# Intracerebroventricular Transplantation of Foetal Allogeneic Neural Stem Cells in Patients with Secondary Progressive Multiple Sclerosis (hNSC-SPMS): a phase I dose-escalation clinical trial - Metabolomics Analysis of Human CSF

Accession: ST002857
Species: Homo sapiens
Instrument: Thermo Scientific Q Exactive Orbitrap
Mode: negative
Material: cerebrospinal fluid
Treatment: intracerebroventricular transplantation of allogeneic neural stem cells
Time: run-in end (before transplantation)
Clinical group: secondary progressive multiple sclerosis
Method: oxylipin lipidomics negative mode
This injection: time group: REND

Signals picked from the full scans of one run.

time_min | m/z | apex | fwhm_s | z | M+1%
4.43 | 166.0863 | 4.7e4 | 2 | - | -
4.43 | 730.1786 | 4.7e4 | 3 | - | -
4.43 | 138.0549 | 3.5e4 | 3 | - | -
4.43 | 108.0441 | 3.0e4 | 2 | - | -
4.43 | 135.0552 | 3.0e4 | 1 | - | -
4.43 | 158.8923 | 2.8e4 | 3 | - | -
4.43 | 185.0814 | 2.7e4 | 2 | - | -
4.44 | 635.0368 | 9.4e4 | 2 | - | -
4.44 | 637.0344 | 6.8e4 | 2 | - | -
4.44 | 414.3224 | 6.4e4 | 6 | - | -
4.44 | 131.0701 | 4.4e4 | 23 | - | -
4.44 | 118.9256 | 3.4e4 | 6 | - | -
4.44 | 160.8918 | 3.2e4 | 2 | - | -
4.45 | 645.0658 | 2.2e5 | 3 | 1 | 52
4.45 | 446.0853 | 6.8e4 | 3 | - | -
4.45 | 524.0619 | 4.1e4 | 2 | - | -
4.45 | 399.2752 | 3.5e4 | 1 | - | -
4.45 | 689.0916 | 3.1e4 | 1 | - | -
4.45 | 583.4327 | 1.0e5 | 4 | - | -
4.45 | 134.0347 | 2.0e4 | 1 | - | -
4.46 | 145.0494 | 4.6e4 | 8 | - | -
4.46 | 314.1678 | 4.2e4 | 1 | - | -
4.46 | 434.1442 | 1.4e5 | 2 | - | -
4.46 | 282.9824 | 7.1e4 | 3 | - | -
4.46 | 107.0237 | 2.5e4 | 22 | - | -
4.47 | 379.1560 | 3.0e5 | 7 | 1 | 21
4.47 | 453.0366 | 3.0e5 | 2 | 1 | 38
4.47 | 347.0113 | 2.9e5 | 2 | - | -
4.47 | 527.0201 | 1.3e5 | 2 | - | -
4.47 | 347.1500 | 1.0e5 | 2 | - | -
4.47 | 491.0900 | 9.8e4 | 2 | - | -
4.47 | 667.0476 | 9.2e4 | 2 | - | -
4.47 | 487.0539 | 9.0e4 | 2 | - | -
4.47 | 717.1057 | 8.4e4 | 2 | - | -
4.47 | 691.1089 | 7.5e4 | 2 | - | -
4.47 | 641.1071 | 7.0e4 | 2 | - | -
4.47 | 669.2467 | 6.5e4 | 2 | - | -
4.47 | 519.1398 | 5.7e4 | 3 | - | -
4.47 | 128.9583 | 5.6e4 | 3 | - | -
4.47 | 266.9624 | 5.5e4 | 3 | - | -
4.47 | 535.1332 | 4.3e4 | 4 | - | -
4.47 | 183.0109 | 4.1e4 | 3 | - | -
4.47 | 209.9752 | 3.8e4 | 2 | - | -
4.47 | 701.2523 | 3.1e5 | 3 | 1 | 60
4.47 | 232.9244 | 3.0e5 | 2 | - | -
4.47 | 388.2835 | 2.9e5 | 3 | - | -
4.47 | 208.9751 | 2.8e5 | 2 | - | -
4.47 | 226.9863 | 2.3e5 | 2 | - | -
4.47 | 350.9705 | 2.3e5 | 2 | - | -
4.47 | 452.0721 | 2.1e5 | 3 | 1 | 32
4.47 | 346.0308 | 2.1e5 | 2 | - | -
4.47 | 465.0921 | 2.0e5 | 3 | 1 | 34
4.47 | 503.0689 | 1.9e5 | 3 | 1 | 35
4.47 | 301.0053 | 1.7e5 | 2 | - | -
4.47 | 539.0940 | 1.7e5 | 2 | - | -
4.47 | 761.1503 | 1.6e5 | 2 | - | -
4.47 | 274.9715 | 1.6e5 | 2 | - | -
4.47 | 434.1286 | 1.5e5 | 2 | - | -
4.47 | 465.0550 | 1.5e5 | 2 | - | -
4.47 | 689.1108 | 1.4e5 | 2 | - | -
4.47 | 347.0280 | 1.4e5 | 2 | - | -
4.47 | 363.0421 | 1.4e5 | 2 | - | -
4.47 | 483.0593 | 1.1e5 | 3 | - | -
4.47 | 488.1078 | 1.0e5 | 4 | - | -
4.47 | 389.2815 | 1.0e5 | 3 | - | -
4.47 | 467.0534 | 8.3e4 | 2 | - | -
4.47 | 489.1095 | 8.2e4 | 2 | - | -
4.47 | 244.9971 | 8.0e4 | 3 | - | -
4.47 | 525.0535 | 7.9e4 | 2 | - | -
4.47 | 369.1270 | 7.9e4 | 7 | - | -
4.47 | 302.0229 | 7.8e4 | 3 | - | -
4.47 | 306.9611 | 7.7e4 | 2 | - | -
4.47 | 348.0104 | 7.2e4 | 1 | - | -
4.47 | 585.0185 | 7.0e4 | 2 | - | -
4.47 | 443.0120 | 5.9e4 | 4 | - | -
4.47 | 102.9554 | 5.0e4 | 7 | - | -
4.47 | 197.0924 | 4.0e4 | 5 | - | -
4.47 | 102.7793 | 3.8e4 | 2 | - | -
4.47 | 284.9849 | 3.7e4 | 2 | - | -
4.47 | 164.9560 | 3.3e4 | 4 | - | -
4.48 | 477.0931 | 2.0e5 | 3 | - | -
4.48 | 376.0418 | 1.6e5 | 7 | - | -
4.48 | 305.9637 | 1.3e5 | 2 | - | -
4.48 | 762.1512 | 1.3e5 | 2 | 1 | 71
4.48 | 507.1389 | 1.2e5 | 4 | 1 | 28
4.48 | 417.0708 | 1.1e5 | 2 | - | -
4.48 | 501.0511 | 9.4e4 | 4 | - | -
4.48 | 469.0434 | 9.4e4 | 3 | - | -
4.48 | 287.0443 | 8.7e4 | 3 | - | -
4.48 | 478.0905 | 8.3e4 | 2 | - | -
4.48 | 302.9851 | 7.8e4 | 3 | - | -
4.48 | 473.0293 | 7.2e4 | 3 | - | -
4.48 | 474.0938 | 6.9e4 | 2 | - | -
4.48 | 447.1441 | 6.7e4 | 3 | - | -
4.48 | 526.0407 | 5.7e4 | 2 | - | -
4.48 | 541.0924 | 5.6e4 | 2 | - | -
4.48 | 569.0668 | 5.6e4 | 3 | - | -
4.48 | 565.0183 | 5.1e4 | 2 | - | -
4.48 | 378.0211 | 4.1e4 | 3 | - | -
4.48 | 112.0390 | 3.5e4 | 6 | - | -
